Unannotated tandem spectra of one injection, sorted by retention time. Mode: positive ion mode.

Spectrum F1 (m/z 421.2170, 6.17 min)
204.7722 9
215.0747 4
240.9818 5
258.9926 12
277.0124 8
279.0074 6
280.0160 6
281.0962 4
311.0709 6
319.0515 5
341.2645 100
342.2726 29
355.2155 4
365.1444 6
370.2073 5
372.1845 4
375.2475 5
376.0098 6
383.1541 10
385.1747 4
401.1730 15
403.1955 5
410.1963 7
415.0027 5
419.1242 4
419.1767 35
419.2656 10
419.3668 4

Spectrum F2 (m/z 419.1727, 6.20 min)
170.0329 6
222.9709 21
232.1633 4
240.9813 7
269.1514 6
277.0059 13
297.0427 4
301.1868 5
319.0501 11
319.9652 4
322.8906 6
332.8939 4
341.2631 23
352.8740 4
354.8275 6
365.1450 8
374.8492 6
383.0156 5
384.1659 5
401.1806 4
401.3110 4
403.1928 6
405.2317 5
410.0258 6
412.1700 5
412.6713 5
417.2552 7
419.1741 100

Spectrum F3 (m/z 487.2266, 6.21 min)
177.1100 5
186.0856 5
199.0941 4
227.1980 3
249.1748 3
275.1852 4
284.1782 3
285.1124 4
287.1901 3
311.1864 3
313.2692 4
319.0842 4
319.9021 4
336.2040 4
344.1442 3
368.8926 3
374.8155 5
382.0695 9
406.2495 4
407.2878 6
441.8024 3
447.8230 5
457.2811 4
459.8209 3
462.2760 4
464.1599 5
485.2135 4
487.2271 100

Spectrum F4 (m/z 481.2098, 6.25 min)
89.0564 5
133.0851 3
163.0199 3
178.1259 4
225.1504 5
233.0649 4
241.1476 11
243.1664 11
244.1591 4
261.1740 13
262.1776 4
294.1642 4
305.2018 6
309.2896 4
318.8680 4
331.2140 7
341.3539 4
344.8604 4
349.2277 4
375.2402 22
401.2585 9
402.2272 3
419.2671 19
420.2788 4
421.2604 3
459.1393 3
478.2566 4
481.2132 100

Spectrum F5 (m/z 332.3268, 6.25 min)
91.0570 1
223.0665 2
240.2642 22
241.2653 5
242.7504 1
257.1378 2
271.1230 4
287.1580 3
290.8954 3
313.0014 3
313.0394 4
313.2426 3
316.3915 3
323.8846 4
332.3290 100

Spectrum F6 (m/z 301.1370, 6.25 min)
147.0543 14
185.9380 14
228.8798 12
275.1438 14
276.1501 19
279.1435 11
281.1432 4
283.1803 21
299.0566 14
301.1387 100

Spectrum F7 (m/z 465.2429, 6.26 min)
89.0551 6
240.9851 3
242.9525 5
283.0027 7
340.1859 9
341.2451 5
350.8749 7
360.8480 4
369.9131 9
371.2344 5
373.2071 6
374.8270 6
385.2900 100
386.2923 25
387.8695 3
388.3133 5
390.7758 5
410.8281 10
413.8137 5
434.8448 10
435.1513 6
439.1889 5
445.9398 9
450.8456 4
455.5024 7
459.1750 4
463.1815 4
465.2371 3

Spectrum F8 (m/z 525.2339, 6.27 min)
107.0690 5
217.1051 4
243.1572 6
251.0811 4
261.1691 6
266.9622 4
269.1768 4
287.1946 4
305.1979 5
310.9084 4
327.0744 4
328.2112 4
331.2067 7
352.1226 4
354.3269 5
358.8651 4
375.2469 8
392.6689 5
399.3640 4
401.2599 9
408.8503 5
419.2614 4
429.3178 4
445.2823 28
446.2874 8
512.7067 4
523.3312 6
525.2404 100

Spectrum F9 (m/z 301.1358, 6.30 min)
139.1096 30
186.9349 31
241.1456 36
251.9031 26
256.1448 23
268.0883 33
271.1639 25
277.8984 12
277.9337 36
285.0858 26
301.1371 100

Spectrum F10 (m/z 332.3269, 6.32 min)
192.8825 48
240.2653 100
252.9160 77
283.9817 55
287.1079 68
318.8104 14
322.1135 62
330.2618 37
330.3744 40

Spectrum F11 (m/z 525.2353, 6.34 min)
90.0645 15
157.1201 19
159.1282 16
225.1608 14
243.1565 21
251.0892 29
261.1471 16
261.1783 15
309.2004 19
313.8408 15
328.8929 17
344.8184 18
361.9007 22
381.3550 17
401.8844 14
409.8251 22
427.8410 25
445.2880 48
447.2939 16
479.4322 15
479.8020 18
486.3389 15
489.1946 14
504.3344 15
507.3851 20
508.5005 25
523.3057 19
525.2419 100

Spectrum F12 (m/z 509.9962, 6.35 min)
133.0860 16
145.0827 19
221.1401 20
227.2117 18
238.1528 21
239.0497 17
247.9368 18
301.9006 27
308.8363 16
318.6914 22
335.2204 25
343.0395 16
348.8657 18
370.8808 18
383.1740 18
416.2068 16
423.0478 22
429.3181 92
430.3157 18
431.3296 19
433.9440 20
497.3867 21
507.3443 25
507.5029 100
507.9975 18
508.3179 28
508.3780 17
508.4682 26

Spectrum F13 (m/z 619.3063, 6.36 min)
133.0837 4
161.1040 2
178.1142 1
188.1014 2
201.9796 2
221.1340 1
239.1527 1
255.2356 1
283.2592 2
330.2072 2
337.0703 2
367.2485 2
387.0513 2
428.8341 2
438.8740 2
451.2948 2
463.9312 1
499.3574 8
500.3603 2
501.3005 1
515.3466 2
539.3422 1
540.0065 2
543.0659 1
559.5615 1
616.3606 2
617.3772 5
619.3090 100

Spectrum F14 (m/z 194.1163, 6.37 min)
109.0956 18
154.9499 20
157.9568 16
168.0951 19
174.9560 18
176.9668 23
176.9837 42
185.9041 5
194.1175 100

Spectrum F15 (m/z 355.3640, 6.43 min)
171.0079 11
189.1232 17
236.8619 11
254.8683 12
273.8904 11
282.2840 11
288.9304 16
293.1688 13
294.2090 13
300.0442 8
313.1754 12
313.2023 11
320.8550 9
324.1674 21
324.3273 100
324.3771 17
325.3253 59
330.9163 9
331.2925 12
334.1835 8
337.1554 12
338.3472 19
338.8608 8
346.8773 12
352.9435 10
353.2004 13
353.2886 20
353.3480 8

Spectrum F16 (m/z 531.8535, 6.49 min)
89.0612 43
133.0859 100
174.0680 32
177.1084 36
201.1112 25
221.1366 49
228.2279 30
233.0653 26
243.1452 38
285.8628 30
338.2251 27
346.2187 33
355.2215 45
371.9986 26
377.2073 27
378.2131 28
379.2206 26
444.6552 30
476.2705 33
476.8360 37
498.4796 37
506.7974 35
507.5023 28
510.3175 26
511.2375 25
520.8618 44
523.3534 80
523.8488 54

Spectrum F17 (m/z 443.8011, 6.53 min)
133.0866 44
170.0305 49
173.0093 28
177.1118 39
189.0399 40
196.0889 43
207.0549 26
222.1356 25
231.1421 47
232.1264 33
240.1484 38
243.0181 31
245.8688 27
261.0290 57
271.1300 26
283.1842 44
301.2698 29
351.2015 100
352.2052 32
413.2851 26
421.2674 31
424.2896 68
424.8155 93
430.2801 24
433.2951 30
433.8112 38
435.2962 72
435.8029 36

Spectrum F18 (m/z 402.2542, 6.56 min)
85.0257 8
127.0364 11
133.0875 8
163.0562 4
189.0424 6
214.9573 5
245.1550 5
260.1618 7
265.1731 4
307.1727 9
308.9040 5
311.2002 4
311.8638 7
331.2130 6
337.1018 6
338.8248 7
344.2574 6
348.8806 5
355.2210 5
381.1967 6
391.4469 7
393.2065 8
394.7672 5
399.7489 7
400.2519 32
400.3013 5
400.7474 7
402.2543 100

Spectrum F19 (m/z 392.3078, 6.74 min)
85.1040 14
111.1204 8
229.1078 7
281.1664 13
309.1771 6
315.2198 8
326.2336 11
327.8855 12
346.8429 1
348.3315 15
368.8813 9
370.1888 9
370.8684 8
384.9222 10
385.2375 5
392.3102 100

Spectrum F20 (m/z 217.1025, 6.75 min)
95.1052 23
109.0962 22
118.9993 14
130.9980 13
174.0589 23
174.9949 14
181.1545 21
217.1022 100

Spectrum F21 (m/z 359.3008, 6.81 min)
93.0800 31
95.0811 38
107.0856 29
119.0825 26
123.1306 33
130.0498 38
147.1142 17
150.1343 42
150.1709 26
163.1509 32
175.1494 37
178.1762 42
185.0218 32
189.1630 44
190.1703 18
203.1791 79
215.1740 25
243.2192 22
248.2349 28
299.2676 74
300.2651 18
311.9651 17
316.2916 100
317.3266 14
329.8772 22
335.6863 7
341.1298 17
345.8925 34

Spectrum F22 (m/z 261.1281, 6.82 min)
176.0263 4
209.0687 5
221.0355 13
237.8761 6
239.0261 5
240.1472 12
261.1299 100

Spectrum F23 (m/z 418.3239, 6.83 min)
110.1028 7
155.0827 5
159.1183 4
177.1088 4
206.8751 3
229.0386 4
231.1417 1
239.1364 2
246.1411 4
256.2549 1
332.4094 3
351.3492 4
359.8609 4
360.3841 1
369.8671 4
375.0182 3
387.0453 1
389.2577 4
389.7648 3
392.2066 4
392.9879 1
393.0331 5
407.2466 3
407.8530 4
413.1895 3
416.2656 5
418.3267 100

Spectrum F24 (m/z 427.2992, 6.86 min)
187.1476 4
201.0753 5
247.0838 3
263.8730 5
304.3637 4
322.3176 4
346.8425 6
360.9509 4
369.2010 4
407.9089 7
408.1210 3
411.3103 3
425.2838 22
425.3745 3
427.3015 100

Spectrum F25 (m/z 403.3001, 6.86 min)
75.0261 12
95.0874 31
131.1058 13
145.0521 16
239.2443 20
281.1801 17
290.9065 18
296.8643 16
297.2792 14
303.1487 15
311.2915 34
312.2938 81
313.2735 46
313.3029 24
325.2792 18
338.8799 19
339.1461 9
340.3587 9
355.9719 24
372.7715 15
385.2999 19
386.2902 13
387.1423 15
387.3100 61
389.1832 16
400.3773 10
401.2292 20
401.3825 100

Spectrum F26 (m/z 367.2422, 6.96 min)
181.0372 2
215.0105 2
247.2390 2
283.0039 1
308.1387 1
321.2385 2
324.3257 15
325.3347 1
328.2509 1
346.1700 2
362.1701 1
365.2640 1
367.2441 100

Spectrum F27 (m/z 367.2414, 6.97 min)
92.9496 2
107.0822 3
116.9690 3
176.9867 1
199.0353 3
201.0768 1
201.1436 9
203.0252 2
209.0916 2
220.0924 2
239.1766 3
242.0483 3
296.2932 5
303.0656 2
319.1324 1
319.6962 1
321.1289 2
321.2468 3
324.3288 14
325.3253 2
338.1650 3
339.1676 4
343.2176 2
344.2018 2
363.0397 1
365.1340 3
365.2892 3
367.2443 100

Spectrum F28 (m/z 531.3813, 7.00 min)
88.0607 7
103.0604 6
133.0824 9
135.1003 7
177.1127 27
229.9125 8
233.0750 7
239.1486 6
240.1051 10
283.1797 5
284.8607 8
303.2412 8
308.2682 8
309.2742 5
311.2911 15
321.1320 8
352.7398 7
380.2117 6
397.3161 6
419.2195 8
420.3399 11
433.9435 7
447.7277 9
482.2852 8
499.1469 7
516.9939 7
528.4514 15
531.3868 100

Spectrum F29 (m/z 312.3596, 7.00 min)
171.1159 4
187.0842 4
196.9144 6
241.2094 3
242.0817 2
253.2129 4
281.9068 6
287.9279 7
289.9213 3
295.1685 1
297.9978 5
312.3596 100

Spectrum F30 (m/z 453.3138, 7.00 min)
89.0575 1
227.1013 5
304.1933 7
311.2578 2
350.1161 6
369.8349 6
394.9679 4
415.3368 8
428.3362 9
432.2417 7
435.1689 5
451.3028 12
453.3142 100

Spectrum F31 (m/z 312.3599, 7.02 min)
225.0437 2
253.1030 2
272.8913 4
293.2077 2
294.8874 3
296.3291 2
312.3609 100

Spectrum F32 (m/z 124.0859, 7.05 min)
104.5283 3
124.0867 100

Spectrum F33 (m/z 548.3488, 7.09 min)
101.0560 9
133.0845 30
177.1083 20
188.0855 18
188.1049 12
199.1161 8
210.1163 14
218.0890 11
250.1317 12
251.0771 9
255.2292 11
277.1106 10
299.0597 9
311.1964 9
311.2953 51
313.2722 9
432.2313 8
469.2632 9
524.1507 12
526.2877 10
527.0057 16
527.9944 14
545.3417 22
545.3992 86
545.8467 13
546.3986 72
548.3523 100

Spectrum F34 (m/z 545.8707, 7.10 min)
115.0772 36
131.0019 31
133.0879 98
134.0898 34
171.0314 31
177.1136 71
210.1121 30
251.0389 33
259.0806 22
297.0670 23
311.2932 100
312.1180 28
327.1883 25
329.1999 49
353.2097 27
366.8566 26
388.0587 22
409.2600 23
411.3561 42
438.2250 27
439.7427 41
462.7522 34
471.3353 34
481.2575 31
488.5255 55
523.0145 47
523.3257 26
542.4615 32

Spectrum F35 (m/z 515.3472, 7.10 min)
89.0597 80
133.0854 100
135.0990 34
139.1530 36
177.1189 74
178.1255 44
239.1479 40
267.2652 34
273.1477 38
277.1423 29
285.2742 43
329.3066 39
330.7332 34
333.1893 36
377.2073 75
395.4756 30
396.7749 30
405.2429 34
431.2162 42
436.3657 39
439.2570 39
442.3372 29
452.8615 34
463.2492 29
465.2062 29
465.2565 29
512.7783 36
513.3386 34

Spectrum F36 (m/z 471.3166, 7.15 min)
100.1199 13
127.0769 17
132.0711 16
177.0208 13
189.1629 11
224.9115 11
233.0645 12
284.3021 15
311.2907 22
333.1819 15
360.2475 11
369.0306 18
371.2353 16
373.2061 20
384.7359 12
386.2455 13
391.3415 100
392.3495 24
393.3522 13
394.8988 13
411.2411 11
438.2953 19
445.1566 12
446.2706 18
446.7612 25
466.2900 14
468.4163 16
469.3011 20

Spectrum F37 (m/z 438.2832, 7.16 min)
83.0845 4
89.0601 3
90.0630 2
97.0940 2
99.1199 2
111.1127 2
128.1490 2
133.0905 5
203.1409 3
211.2374 2
229.0735 2
234.0702 2
265.1937 2
271.1265 3
273.9126 3
297.8329 2
317.2267 2
331.1778 3
333.1899 2
333.2350 2
341.2010 2
393.2781 2
414.2620 3
420.2473 2
435.7893 5
436.2760 5
436.7800 3
438.2880 100

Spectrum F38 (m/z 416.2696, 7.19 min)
159.0644 17
187.1183 3
205.1207 11
227.1245 6
275.0763 9
275.1369 11
289.2556 11
295.1653 3
295.2001 17
300.7950 12
331.2126 28
332.2133 16
353.3173 11
372.8821 8
387.2430 8
388.2873 10
399.1135 4
399.2097 10
413.7739 25
414.2913 4
414.3297 10
416.2707 100

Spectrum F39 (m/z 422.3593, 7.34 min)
95.0887 29
247.2380 11
277.0922 11
282.2750 12
369.1875 19
376.3556 32
376.8986 10
396.2298 10
422.3651 100

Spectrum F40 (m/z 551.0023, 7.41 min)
115.9620 52
119.0181 44
169.1925 33
175.0932 43
177.1130 23
211.0349 20
257.2449 19
268.9276 45
296.8315 46
312.2933 51
323.1479 40
338.8322 27
340.8552 31
352.7540 38
395.2436 38
403.3292 27
437.1334 38
455.2292 38
465.7905 24
478.8617 23
502.8671 22
504.1132 23
507.3060 27
513.1749 22
527.9867 63
528.4904 27
536.9889 100
548.3365 24

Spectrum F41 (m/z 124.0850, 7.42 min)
123.0940 17
123.9443 10
124.0852 100

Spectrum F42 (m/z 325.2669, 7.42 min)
145.1019 9
205.1980 12
235.0693 12
253.1077 18
280.9928 9
307.2997 6
321.2099 11
325.2660 100

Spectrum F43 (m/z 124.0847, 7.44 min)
75.9096 7
124.0854 100

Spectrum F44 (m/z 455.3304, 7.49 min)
190.1194 11
227.2145 14
230.0825 12
231.0856 7
243.1689 8
254.1921 7
321.1625 8
377.2034 7
436.2602 10
438.0267 13
439.3188 8
441.9810 11
447.2318 8
450.0482 2
453.3389 11
455.3311 100

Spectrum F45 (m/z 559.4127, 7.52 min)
217.1525 11
226.9543 9
243.2388 2
266.1426 10
295.2720 7
300.8814 6
306.2393 2
311.2939 6
330.8840 7
333.1932 7
342.4218 2
343.0971 4
348.8817 2
379.0544 10
384.0443 5
458.3392 7
499.3433 6
512.8791 7
536.7937 9
553.8623 6
556.3339 11
556.4045 7
556.5762 3
557.3630 15
557.4630 2
557.6806 3
557.8826 2
559.4166 100

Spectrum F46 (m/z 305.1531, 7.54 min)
107.9744 10
267.2707 3
275.1468 8
279.1429 8
289.2476 8
303.0956 10
303.2927 8
305.1532 100

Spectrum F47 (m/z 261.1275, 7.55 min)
151.9976 2
200.0694 13
233.0545 10
261.1302 100

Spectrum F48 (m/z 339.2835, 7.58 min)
258.8555 3
261.2527 9
330.8705 11
337.1254 5
337.1673 9
339.2814 100

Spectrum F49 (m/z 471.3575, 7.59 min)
101.0789 20
158.0613 64
158.9977 93
281.7602 70
360.8825 74
388.2806 54
430.2883 100
432.1808 70
469.3210 21
469.3557 74

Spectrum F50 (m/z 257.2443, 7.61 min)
83.0835 16
89.0597 15
103.0745 18
110.1080 11
125.0915 10
149.1248 6
189.0818 3
195.1848 9
213.0108 8
215.1337 7
221.2039 8
233.8931 5
239.1082 4
239.2380 10
251.9064 6
257.2467 100

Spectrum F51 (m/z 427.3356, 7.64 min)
264.0816 11
314.7982 9
317.2489 7
333.2434 10
347.9815 10
380.3666 10
410.2864 7
425.3276 15
427.3351 100

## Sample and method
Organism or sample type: Homo sapiens
Acquired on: maXis
Study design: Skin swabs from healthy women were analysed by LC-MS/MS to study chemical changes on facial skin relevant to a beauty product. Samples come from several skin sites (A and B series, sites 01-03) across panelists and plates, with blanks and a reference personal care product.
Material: facial skin swab
Extract: ethanol-water 1:1
Clinical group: healthy
Method: C18 reverse phase, ESI positive, maXis
Title: Shiseido skin samples
